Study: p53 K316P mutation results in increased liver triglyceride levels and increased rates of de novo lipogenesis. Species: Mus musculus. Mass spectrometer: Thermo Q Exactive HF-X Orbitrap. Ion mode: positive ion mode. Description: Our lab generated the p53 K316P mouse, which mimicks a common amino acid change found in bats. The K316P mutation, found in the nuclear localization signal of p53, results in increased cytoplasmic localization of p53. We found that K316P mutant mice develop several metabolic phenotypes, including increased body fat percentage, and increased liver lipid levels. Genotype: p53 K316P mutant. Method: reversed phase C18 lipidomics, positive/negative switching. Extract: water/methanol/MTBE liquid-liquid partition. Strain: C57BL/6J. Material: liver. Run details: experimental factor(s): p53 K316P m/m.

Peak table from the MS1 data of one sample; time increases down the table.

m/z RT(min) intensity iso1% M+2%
553.3894 8.70 1.5e8 32 5
569.3631 8.70 3.1e7 33 13
1660.1326 8.77 1.6e8 108 61
852.5510 8.77 1.6e8 56 -
868.5253 8.77 3.6e7 49 19
830.5694 8.79 3.2e9 53 15
768.5537 8.79 3.7e7 45 12
738.5070 8.79 3.0e7 49 12
754.5379 8.82 2.9e8 48 12
762.5067 8.84 2.5e8 47 12
621.4877 8.84 1.2e8 43 -
1610.1173 8.84 9.5e7 100 -
780.5536 8.88 2.6e9 49 13
802.5354 8.88 1.7e8 45 -
1560.1011 8.88 1.5e8 93 -
701.5587 8.88 7.3e7 46 12
1584.1010 8.88 4.5e7 103 -
818.5096 8.88 3.3e7 56 20
804.5533 8.91 5.1e8 52 -
826.5357 8.91 4.0e7 53 -
856.5844 8.95 1.5e8 56 18
752.5202 8.95 3.9e7 46 -
730.5376 8.97 6.2e8 44 12
792.5538 8.97 1.7e8 49 14
828.5515 8.97 7.1e7 49 -
808.5127 8.97 5.2e7 46 22
788.5224 9.00 1.9e8 52 12
647.5032 9.00 7.3e7 53 16
806.5696 9.02 4.9e9 51 14
1612.1332 9.02 4.2e8 104 56
1562.1175 9.04 5.2e8 103 -
599.5036 9.04 2.2e8 45 -
756.5537 9.06 2.9e9 48 12
1512.1015 9.06 1.9e8 100 46
818.5691 9.06 7.6e7 55 17
625.5191 9.08 1.5e8 44 9
1586.1174 9.08 1.2e8 91 -
780.5536 9.11 1.9e9 49 -
738.5067 9.11 2.0e8 45 11
1536.1015 9.11 1.9e8 98 -
597.4878 9.11 1.2e8 40 -
1560.1009 9.11 6.6e7 99 -
762.5066 9.13 5.3e7 45 -
778.5363 9.13 4.6e7 46 -
802.5349 9.13 3.1e7 49 -
856.5838 9.15 4.8e7 60 -
1538.1147 9.17 2.1e8 92 46
1588.1302 9.17 1.3e8 103 -
782.5692 9.20 6.3e9 49 14
1564.1319 9.20 7.6e8 95 49
804.5516 9.20 9.1e7 52 -
1614.1483 9.22 8.2e7 103 54
601.5190 9.22 5.9e7 52 12
1546.0859 9.24 3.7e7 93 46
768.5537 9.26 2.9e8 47 12
764.5220 9.26 2.5e8 48 13
623.5032 9.26 1.4e8 43 -
784.5140 9.26 5.0e7 40 32
1550.1194 9.26 4.2e7 95 48
689.5588 9.28 7.8e7 42 10
714.5064 9.28 7.3e7 43 11
573.4877 9.28 5.1e7 43 -
794.5693 9.30 2.8e8 50 14
575.5034 9.33 1.4e8 39 8
738.5068 9.33 1.0e8 49 -
597.4879 9.33 5.6e7 41 -
1512.1020 9.35 5.2e7 94 43
1589.1366 9.37 9.9e7 - -
1562.1168 9.39 3.9e8 99 58
744.5540 9.39 8.0e7 46 12
806.5696 9.41 1.1e10 51 -
1612.1331 9.46 2.1e9 102 56
1638.1488 9.48 1.1e9 101 54
832.5853 9.50 2.9e9 55 16
1664.1649 9.50 1.3e8 109 62
1576.1333 9.50 5.8e7 112 60
828.5517 9.52 2.8e8 52 16
770.5695 9.52 1.7e8 50 13
854.5670 9.52 8.4e7 54 19
844.5257 9.52 5.3e7 50 17
792.5905 9.52 4.4e7 48 -
858.6006 9.54 3.5e8 57 18
570.5475 9.54 6.1e7 40 9
740.5214 9.54 3.7e7 51 16
792.5533 9.57 1.6e8 49 28
796.5843 9.57 4.8e7 51 13
818.5689 9.57 3.8e7 49 -
1570.0854 9.59 9.7e7 95 -
651.5339 9.59 6.3e7 46 -
786.5045 9.59 5.4e7 44 -
764.5226 9.61 2.5e9 48 14
623.5035 9.61 1.2e9 46 11
706.5383 9.61 1.1e8 46 11
1588.1332 9.61 1.0e8 - -
1528.0390 9.63 8.5e8 98 52
1546.0859 9.65 4.1e8 96 54
1554.0541 9.65 1.4e8 99 54
649.5190 9.67 1.2e8 45 -
786.5814 9.67 4.7e7 11 -
782.5695 9.69 1.1e10 49 -
1564.1327 9.69 2.2e9 100 55
790.5378 9.69 3.4e8 52 -
1572.1008 9.69 1.6e8 103 55
1590.1478 9.72 7.9e8 104 54
1514.1163 9.72 1.3e8 92 -
808.5849 9.74 3.2e9 52 14
703.5745 9.74 4.1e8 43 11
732.5536 9.74 3.1e8 47 12
1616.1636 9.74 1.6e8 101 51
1485.1381 9.74 1.1e8 90 44
1511.1542 9.74 3.4e7 86 -
836.5436 9.76 1.7e8 50 16
832.5853 9.76 7.1e7 58 -
738.6465 9.76 5.8e7 45 -
1540.1330 9.78 6.7e8 98 -
834.6009 9.78 2.4e8 52 12
651.5340 9.78 8.7e7 46 -
1490.1169 9.78 4.9e7 86 45
1522.0835 9.78 3.4e7 104 -
1461.1385 9.78 3.2e7 75 -
780.5519 9.80 3.3e7 32 -
627.5346 9.82 6.1e8 44 12
1645.1265 9.82 9.7e7 105 56
820.5842 9.82 4.7e7 59 -
1774.1211 9.82 4.4e7 76 55
758.5695 9.84 1.2e10 47 12
1516.1329 9.84 3.6e9 94 47
887.5640 9.84 8.0e7 59 18
904.5909 9.84 7.1e7 51 18
1542.1467 9.86 8.8e8 93 48
1627.0814 9.89 5.8e7 109 50
1480.0396 9.91 2.1e8 96 45
1524.1020 9.91 1.9e8 82 45
1498.0867 9.91 1.8e8 91 44
1653.0960 9.91 4.0e7 76 40
740.5228 9.93 1.0e9 44 -
599.5037 9.93 5.5e8 42 9
1506.0553 9.93 4.1e8 92 45
1532.0705 9.93 2.5e8 94 50
792.5909 9.93 4.5e7 50 -
766.5382 9.95 1.3e9 48 13
625.5194 9.95 6.6e8 45 -
577.5195 9.95 9.1e7 41 8
818.6064 9.95 4.1e7 49 -
808.5853 9.97 1.5e9 52 -
1550.1169 9.97 5.8e7 88 -
1578.0664 9.97 4.7e7 101 -
603.5350 9.99 1.4e8 41 11
1618.1793 9.99 5.6e7 - -
792.5530 9.99 4.6e7 46 -
812.5441 10.01 3.0e8 51 14
1592.1644 10.01 2.0e8 95 -
784.5855 10.03 6.8e9 48 14
1568.1638 10.03 7.5e8 100 51
748.5278 10.03 7.6e7 45 -
1500.1019 10.05 1.1e8 85 46
766.5752 10.05 9.0e7 42 -
705.5908 10.05 5.9e7 38 9
1529.0560 10.05 5.0e7 43 -
720.5544 10.05 4.9e7 52 14
778.5386 10.05 3.0e7 61 -
810.6003 10.07 1.1e9 50 -
716.5228 10.07 6.8e8 43 11
575.5038 10.07 6.0e8 39 9
1458.0554 10.07 1.8e8 88 44
753.6138 10.07 1.5e8 48 13
1432.0399 10.07 1.3e8 91 46
1580.1693 10.07 1.0e8 100 60
1527.1213 10.07 6.1e7 27 -
1555.0605 10.07 3.1e7 42 -
796.5854 10.10 1.1e9 52 14
742.5387 10.10 6.6e8 46 12
601.5196 10.10 4.7e8 43 -
746.5700 10.10 3.4e8 43 12
1484.0687 10.10 9.5e7 83 36
822.6008 10.10 7.4e7 56 17
513.5378 10.10 4.7e7 30 -
1556.1686 10.10 4.4e7 100 46
1483.0585 10.10 3.9e7 - -
1530.1533 10.10 3.6e7 107 47
1554.0749 10.10 3.5e7 99 38
806.5695 10.12 8.7e7 48 -
1509.0743 10.12 4.0e7 51 18
717.5895 10.14 4.5e7 - -
794.6060 10.16 6.3e8 51 -
768.5900 10.16 4.8e8 49 13
629.5506 10.16 4.0e8 47 11
889.5806 10.16 4.3e7 49 13
820.6215 10.16 3.9e7 56 -
906.6067 10.16 3.2e7 53 -
860.6166 10.18 3.4e8 56 17
1628.2029 10.18 7.5e7 106 61
1603.1877 10.18 6.4e7 - -
1618.1799 10.20 1.6e8 99 60
1600.1343 10.20 5.0e7 99 -
1694.2131 10.20 5.0e7 105 50
834.6013 10.22 1.1e10 53 16
1668.1961 10.22 1.3e9 106 62
1576.1337 10.22 3.6e7 100 -
772.5853 10.24 6.5e8 47 12
1606.1808 10.24 1.8e8 104 53
1644.1963 10.24 1.4e8 100 51
856.5832 10.24 7.3e7 50 16
768.5532 10.26 1.0e8 42 12
724.5279 10.28 3.6e8 45 11
754.5383 10.28 1.4e8 45 16
613.5193 10.28 8.2e7 44 9
1558.1208 10.28 4.7e7 110 67
583.5090 10.28 4.2e7 41 -
750.5449 10.31 1.4e8 - -
744.5904 10.33 1.5e8 48 10
770.6057 10.33 7.5e7 48 -
663.4539 10.35 6.3e8 45 11
764.5741 10.35 1.3e8 55 18
607.3914 10.35 1.2e8 43 10
828.6118 10.35 7.6e7 48 -
820.5843 10.35 4.7e7 46 -
551.3287 10.35 4.6e7 39 -
655.5662 10.35 4.1e7 40 -
822.6005 10.35 3.8e7 46 -
658.5411 10.35 3.7e7 46 -
495.2660 10.35 3.7e7 31 -
641.5143 10.35 3.2e7 46 -
818.5695 10.37 7.7e7 55 -
799.6045 10.37 6.5e7 31 -
854.6272 10.37 4.9e7 50 -
792.5543 10.39 1.3e9 51 13
651.5351 10.39 6.4e8 47 12
1584.1019 10.39 2.0e8 95 53
838.6227 10.39 8.9e7 20 -
734.5697 10.41 1.6e9 45 11
1552.1330 10.41 9.5e7 111 -
1646.2114 10.41 9.0e7 94 54
1468.1340 10.41 5.4e7 88 43
1526.1158 10.41 5.3e7 91 51
1544.1655 10.44 4.6e8 90 -
1494.1492 10.44 2.4e8 86 43
1602.1493 10.44 1.9e8 109 58
810.6014 10.46 1.1e10 51 15
1570.1806 10.46 1.8e9 96 -
1620.1965 10.46 1.5e9 103 55
760.5856 10.48 5.7e9 46 13
1520.1646 10.48 6.2e8 87 47
337.2739 10.52 4.7e7 - -
832.5835 10.52 4.6e7 49 -
599.5040 10.52 4.0e7 - -
1596.1962 10.54 5.0e8 106 80
813.6140 10.54 4.4e8 27 5
1546.1778 10.54 4.2e8 91 47
731.6068 10.54 1.9e8 49 10
617.5146 10.54 6.1e7 48 -
634.5415 10.54 4.6e7 43 -
808.5837 10.57 6.4e7 51 -
848.6159 10.57 5.4e7 57 15
786.6012 10.59 1.4e10 49 14
1572.1963 10.59 3.1e9 99 51
1554.1490 10.63 5.6e8 94 49
794.5698 10.65 7.0e7 54 22
1562.1171 10.65 7.0e7 100 55
653.5509 10.65 3.6e7 50 -
768.5542 10.67 4.3e9 48 13
1536.1022 10.67 2.4e9 97 50
627.5350 10.67 2.2e9 46 11
1486.0864 10.67 7.0e7 97 -
341.3051 10.67 4.7e7 26 -
820.6222 10.67 3.0e7 57 -
577.5194 10.69 5.1e7 38 -
796.6212 10.69 4.8e7 48 -
790.5357 10.69 4.7e7 51 -
718.5379 10.69 4.7e7 54 15
809.6531 10.69 3.2e7 - -
836.6165 10.71 1.1e9 53 -
658.5407 10.71 8.0e7 44 16
641.5144 10.71 5.8e7 44 20
537.5357 10.71 4.3e7 36 -
313.2737 10.71 4.2e7 22 -
1604.1627 10.71 3.5e7 93 68
1598.2106 10.74 2.5e8 102 53
1580.1643 10.74 1.4e8 99 52
1648.2257 10.74 8.4e7 105 70
1622.2107 10.74 7.2e7 96 -
812.6166 10.76 7.1e9 51 15
1624.2262 10.76 5.6e8 97 52
1557.1680 10.78 1.5e8 48 15
776.5591 10.78 9.3e7 55 -
1520.1018 10.78 3.6e7 98 69
744.5539 10.80 1.3e9 47 12
603.5349 10.80 1.0e9 44 10
824.6162 10.80 6.2e8 53 16
1488.1016 10.80 3.9e8 90 43
1512.1013 10.80 1.9e8 97 53
752.5588 10.80 1.0e8 49 -
748.5849 10.80 1.0e8 44 13
1636.2278 10.80 4.4e7 99 60
794.6064 10.80 4.3e7 51 -
1496.1056 10.80 4.2e7 101 49
1586.2143 10.80 3.1e7 96 46
1530.1474 10.80 3.1e7 86 53
774.6009 10.82 4.1e8 50 14
718.5740 10.82 6.6e7 44 -
766.5364 10.82 4.3e7 50 -
733.6217 10.82 4.3e7 49 -
771.6382 10.82 3.3e7 - -
834.5999 10.84 7.1e7 53 -
822.6378 10.87 3.4e7 58 -
888.6482 10.87 3.1e7 67 23
746.6058 10.89 7.6e8 47 12
720.5905 10.89 4.5e8 43 11
796.6216 10.89 2.4e8 48 12
745.6215 10.89 6.9e7 - -
862.6324 10.91 6.8e8 56 -
794.5699 10.91 1.9e8 48 18
653.5506 10.91 9.6e7 47 -
1482.9060 10.91 3.2e7 89 41
822.5983 10.93 4.6e7 48 -
800.6168 10.95 1.2e9 51 14
838.6322 10.95 8.3e8 53 15
770.5694 10.95 4.5e8 50 13
629.5505 10.95 3.0e8 45 11
639.4961 10.95 1.6e8 41 -
634.5407 10.95 1.4e8 42 11
617.5143 10.95 1.3e8 42 11
1456.8896 10.95 7.3e7 82 39
665.5119 10.95 6.2e7 44 11
643.5298 10.95 6.2e7 39 11
660.5563 10.95 6.2e7 48 12
1540.1303 10.95 5.3e7 80 42
766.6110 10.95 4.3e7 50 -
361.2738 10.95 4.1e7 24 -
792.5524 10.95 3.6e7 52 -
599.5035 10.95 3.2e7 40 -
536.6133 10.95 3.2e7 39 -
1478.8719 10.97 3.2e7 82 37
752.5593 11.00 4.3e8 47 13
782.5697 11.00 2.1e8 49 -
758.5698 11.00 1.0e8 47 -
641.5505 11.00 8.6e7 46 10
778.5751 11.00 6.4e7 49 -
549.4882 11.00 4.4e7 37 -
1522.1204 11.00 3.9e7 88 44
1504.1124 11.00 3.3e7 92 51
774.5414 11.02 3.5e7 45 -
311.2582 11.02 3.2e7 25 -
589.4806 11.02 3.2e7 38 -
772.6217 11.04 1.3e8 48 11
856.6435 11.04 4.3e7 50 15
864.6452 11.06 1.5e8 56 18
615.4966 11.09 2.8e8 42 10
641.5122 11.09 1.4e8 44 11
826.6328 11.09 1.1e8 52 15
820.5859 11.09 7.0e7 55 -
631.4702 11.09 3.8e7 39 13
679.5667 11.09 3.0e7 49 -
575.5038 11.11 5.2e8 39 9
337.2738 11.11 4.0e8 23 -
601.5195 11.11 3.2e8 44 -
610.5410 11.11 3.0e8 40 9
313.2738 11.11 2.5e8 22 2
636.5566 11.11 2.3e8 42 10
339.2896 11.11 1.7e8 21 3
619.5301 11.11 8.5e7 47 11
762.6010 11.13 1.7e9 48 13
838.6324 11.13 1.5e9 54 16
796.5850 11.13 1.7e8 50 -
1626.2420 11.13 1.4e8 91 -
655.5663 11.13 9.5e7 48 13
784.5834 11.13 6.7e7 52 -
1600.2212 11.13 5.3e7 82 -
860.6142 11.13 4.3e7 53 -
1584.1962 11.13 3.6e7 95 50
1524.1994 11.13 3.1e7 92 43
788.6168 11.15 6.7e9 50 13
1576.2261 11.15 5.2e8 100 53
1550.2111 11.15 2.1e8 94 52
826.5724 11.17 3.5e7 54 23
1602.2398 11.19 9.5e7 91 53
811.6691 11.22 8.7e8 55 14
833.6509 11.22 8.0e7 50 14
1599.2845 11.22 5.8e7 93 47
1547.2516 11.22 3.2e7 92 45
759.6377 11.24 8.4e8 47 13
781.6203 11.24 7.0e7 44 14
1573.2674 11.24 6.7e7 96 52
1625.3023 11.24 3.6e7 112 55
814.6324 11.26 2.6e9 50 15
785.6536 11.26 7.7e8 51 13
1628.2567 11.26 1.1e8 100 52
836.6142 11.28 1.3e8 52 -
807.6356 11.28 6.4e7 50 15
796.5856 11.30 3.3e8 50 15
655.5664 11.30 1.7e8 49 11
818.5679 11.30 3.1e7 56 -
746.5701 11.33 1.4e8 45 12
605.5510 11.33 1.2e8 45 9
848.6536 11.33 5.7e7 53 -
610.5404 11.33 4.5e7 37 9
570.5476 11.33 3.8e7 41 -
864.6478 11.35 3.7e7 53 -
804.6352 11.35 3.2e7 49 12
840.6486 11.39 2.6e8 53 15
